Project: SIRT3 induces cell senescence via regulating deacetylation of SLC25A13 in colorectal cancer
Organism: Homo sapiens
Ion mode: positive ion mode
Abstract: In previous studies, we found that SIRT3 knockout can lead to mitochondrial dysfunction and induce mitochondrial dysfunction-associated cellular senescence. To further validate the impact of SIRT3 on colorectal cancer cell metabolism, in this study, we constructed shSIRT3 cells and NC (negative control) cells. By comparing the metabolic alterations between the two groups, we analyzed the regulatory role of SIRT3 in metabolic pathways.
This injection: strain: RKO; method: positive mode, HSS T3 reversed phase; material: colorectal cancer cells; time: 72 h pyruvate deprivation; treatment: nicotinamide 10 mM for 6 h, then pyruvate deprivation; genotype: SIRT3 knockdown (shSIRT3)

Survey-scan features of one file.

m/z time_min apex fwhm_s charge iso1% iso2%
115.075 0.32 5.7e5 8 - - -
115.075 0.41 5.0e5 5 - - -
115.075 0.50 6.0e5 6 - - -
88.023 0.55 3.1e5 36 - - -
115.075 0.61 5.9e5 5 - - -
115.075 0.91 5.8e5 28 - - -
181.950 0.99 6.1e5 32 - - -
192.978 0.99 3.5e5 19 - - -
100.024 1.01 3.7e6 3 - - -
118.942 1.01 1.8e6 10 - - -
136.953 1.01 1.7e6 9 - - -
112.112 1.02 4.3e6 6 - - -
130.602 1.02 6.1e5 5 - - -
221.148 1.04 7.4e5 4 - - -
102.115 1.04 4.5e5 7 - - -
104.999 1.04 4.2e5 6 - - -
204.928 1.04 4.1e5 6 - - -
202.979 1.04 3.8e5 6 - - -
221.930 1.05 9.4e5 7 - - -
227.943 1.05 6.5e5 6 - - -
234.180 1.05 5.6e5 7 - - -
109.597 1.05 3.7e5 3 - - -
84.045 1.07 5.1e6 4 - - -
82.014 1.07 4.6e6 6 1 13 13
147.050 1.07 4.4e6 5 1 12 15
82.537 1.07 3.6e6 5 - - -
111.009 1.07 3.4e6 5 - - -
156.013 1.07 3.2e6 6 1 14 15
170.065 1.07 2.6e6 5 - - -
175.044 1.07 2.5e6 6 1 10 18
174.024 1.07 2.3e6 6 - - -
163.044 1.07 1.9e6 5 1 13 12
114.987 1.07 1.9e6 6 1 14 17
159.049 1.07 1.8e6 6 1 13 -
127.024 1.07 1.8e6 5 - - -
168.050 1.07 1.6e6 6 - - -
165.060 1.07 1.4e6 5 1 14 -
152.035 1.07 1.4e6 6 - - -
169.045 1.07 1.3e6 5 - - -
117.039 1.07 1.3e6 5 - - -
